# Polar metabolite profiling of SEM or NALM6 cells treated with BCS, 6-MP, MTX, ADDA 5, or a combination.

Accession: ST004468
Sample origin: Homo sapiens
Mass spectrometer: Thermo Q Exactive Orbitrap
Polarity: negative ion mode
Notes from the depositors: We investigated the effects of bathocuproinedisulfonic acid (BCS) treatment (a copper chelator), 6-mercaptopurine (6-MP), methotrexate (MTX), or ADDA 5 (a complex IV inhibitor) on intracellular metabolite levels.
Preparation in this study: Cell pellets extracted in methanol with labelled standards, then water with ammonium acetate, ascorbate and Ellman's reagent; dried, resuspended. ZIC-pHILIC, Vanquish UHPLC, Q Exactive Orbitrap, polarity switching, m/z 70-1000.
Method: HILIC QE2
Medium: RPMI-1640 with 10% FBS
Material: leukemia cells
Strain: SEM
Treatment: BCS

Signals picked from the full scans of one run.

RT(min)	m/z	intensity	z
4.84	78.906	2.1e6	-
4.84	155.977	1.4e6	-
4.84	153.947	1.3e6	-
4.84	242.005	1.0e6	-
4.86	289.954	1.1e6	-
4.86	156.997	8.9e5	-
4.88	151.995	1.7e6	-
4.90	259.964	1.4e6	-
4.91	215.988	2.4e6	-
4.93	138.993	2.7e6	-
4.93	198.015	2.4e6	-
4.93	173.008	2.3e6	-
4.93	106.042	2.2e6	-
4.93	263.972	1.7e6	-
4.93	309.993	1.4e6	-
4.93	201.997	1.3e6	-
4.93	275.013	1.1e6	-
4.93	310.986	9.6e5	-
4.95	307.130	2.1e6	-
4.95	492.933	2.1e6	-
4.95	243.991	2.0e6	-
4.95	255.236	4.7e5	-
4.96	200.984	2.7e6	-
4.96	229.016	2.0e6	-
4.96	139.031	2.0e6	-
4.96	233.978	1.9e6	-
4.96	310.977	1.7e6	-
4.96	174.100	1.6e6	-
4.96	257.939	1.3e6	-
4.96	274.000	1.3e6	-
4.96	227.011	1.2e6	-
4.96	244.008	9.9e5	-
4.98	129.021	9.7e5	-
5.03	321.985	2.2e6	-
5.03	257.955	2.0e6	-
5.03	475.003	1.9e6	-
5.03	173.027	1.6e6	-
5.03	307.126	1.5e6	-
5.03	76.748	1.5e6	-
5.03	258.020	1.1e6	-
5.05	286.972	1.1e6	-
5.07	492.932	1.5e6	-
5.07	379.978	5.3e5	-
5.10	178.993	1.6e6	-
5.12	261.990	2.5e6	-
5.12	229.999	2.2e6	-
5.12	247.978	1.9e6	-
5.12	229.975	1.9e6	-
5.12	176.985	1.8e6	-
5.12	217.983	1.6e6	-
5.12	176.019	1.4e6	-
5.12	147.016	1.4e6	-
5.12	260.092	1.3e6	-
5.12	153.948	1.3e6	-
5.12	246.969	1.3e6	-
5.12	335.017	7.4e5	-
5.15	146.008	1.6e6	-
5.15	242.005	1.2e6	-
5.15	229.895	1.0e6	-
5.17	394.924	2.2e6	-
5.17	306.842	2.0e6	-
5.17	261.222	9.8e5	-
5.17	258.186	5.3e5	-
5.17	258.024	1.7e6	-
5.17	310.977	1.1e6	-
5.17	244.007	8.6e5	-
5.19	259.964	1.7e6	-
5.22	262.983	2.5e6	-
5.22	258.012	2.4e6	-
5.22	154.997	2.0e6	-
5.22	257.943	1.5e6	-
5.25	139.031	2.0e6	-
5.27	275.013	2.0e6	-
5.27	230.995	1.7e6	-
5.27	260.094	1.2e6	-
5.29	641.946	2.1e6	-
5.31	395.023	1.4e6	-
5.32	257.952	2.1e6	-
5.32	140.992	1.8e6	-
5.32	305.979	1.6e6	-
5.32	198.987	1.5e6	-
5.32	227.011	1.4e6	-
5.32	246.970	9.5e5	-
5.37	201.998	1.8e6	-
5.37	263.972	1.0e6	-
5.39	148.995	2.2e6	-
5.39	233.978	1.9e6	-
5.39	305.979	1.7e6	-
5.39	288.975	1.2e6	-
5.41	396.934	1.1e6	-
5.41	138.993	2.6e6	-
5.41	151.995	2.4e6	-
5.41	176.985	2.4e6	-
5.41	200.984	2.3e6	-
5.41	310.977	2.1e6	-
5.41	184.962	1.8e6	-
5.41	244.008	1.5e6	-
5.41	261.990	1.1e6	-
5.46	164.019	2.6e6	-
5.49	168.047	2.7e6	-
5.49	262.983	2.4e6	-
5.49	198.015	2.4e6	-
5.49	173.008	2.2e6	-
5.49	258.024	2.2e6	-
5.49	197.007	2.0e6	-
5.49	218.991	1.7e6	-
5.49	259.873	1.5e6	-
5.49	154.050	1.4e6	-
5.49	201.007	1.3e6	-
5.49	395.761	1.1e6	-
5.49	259.091	8.2e5	-
5.51	321.985	2.3e6	-
5.51	395.015	1.9e6	-
5.51	259.964	1.4e6	-
5.51	189.980	2.6e6	-
5.51	153.990	2.0e6	-
5.51	215.988	2.0e6	-
5.51	259.966	1.8e6	-
5.51	76.748	1.4e6	-
5.51	306.957	1.1e6	-
5.53	229.999	2.1e6	-
5.53	139.030	1.6e6	-
5.53	263.992	1.0e6	-
5.56	138.944	1.8e6	-
5.56	217.983	1.3e6	-
5.58	261.222	9.2e5	-
5.58	396.173	8.0e5	-
5.58	246.985	2.7e6	-
5.58	258.020	1.9e6	-
5.58	152.985	1.8e6	-
5.58	260.092	1.6e6	-
5.58	153.948	1.6e6	-
5.58	257.939	1.5e6	-
5.58	307.124	1.5e6	-
5.58	258.028	1.4e6	-
5.58	288.974	1.3e6	-
5.58	246.970	9.0e5	-
5.58	289.983	8.6e5	-
5.60	395.022	1.3e6	-
5.61	274.000	2.0e6	-
5.61	258.016	1.2e6	-
5.61	229.895	1.2e6	-
5.63	258.186	5.9e5	-
5.66	138.970	1.6e6	-
5.68	124.988	2.6e6	-
5.68	175.977	1.3e6	-
5.68	217.983	1.2e6	-
5.68	108.004	1.0e6	-
5.70	257.942	1.2e6	-
5.70	242.005	1.1e6	-
5.70	139.995	9.6e5	-
5.70	227.012	7.8e5	-
5.73	164.019	2.4e6	-
5.73	140.992	2.2e6	-
5.73	321.985	2.1e6	-
5.73	247.977	2.1e6	-
5.73	168.047	2.0e6	-
5.73	189.980	2.0e6	-
5.73	76.748	1.8e6	-
5.73	147.016	1.6e6	-
5.73	82.996	1.6e6	-
5.73	139.031	1.4e6	-
5.73	202.014	1.1e6	-
5.75	394.924	2.4e6	-
5.75	307.127	2.3e6	-
5.75	306.840	2.1e6	-
5.75	108.005	2.0e6	-
5.75	141.986	1.5e6	-
5.75	148.995	1.5e6	-
5.75	396.934	1.3e6	-
5.75	246.969	1.2e6	-
5.75	191.972	1.2e6	-
5.75	259.965	1.1e6	-
5.75	173.027	1.1e6	-
5.75	244.007	9.0e5	-
5.77	642.949	1.3e6	-
5.77	245.015	1.2e6	-
5.77	306.847	7.7e5	-
5.77	255.236	6.0e5	-
5.78	154.995	1.2e6	-
5.78	309.993	1.1e6	-
5.78	230.996	9.9e5	-
5.80	257.876	2.3e6	-
5.80	394.765	1.8e6	-
5.82	154.998	1.7e6	-
5.82	257.956	1.2e6	-
5.82	198.987	9.7e5	-
5.82	231.995	6.8e5	-
5.85	286.972	4.4e5	-
5.87	475.002	1.4e6	-
5.87	395.995	1.2e6	-
5.87	382.966	1.1e6	-
5.87	394.916	7.1e5	-
5.87	213.983	1.9e6	-
5.87	198.015	1.3e6	-
5.87	230.010	8.2e5	-
5.87	82.996	5.9e5	-
5.87	257.952	4.8e5	-
5.89	245.972	2.5e6	-
5.89	641.946	2.1e6	-
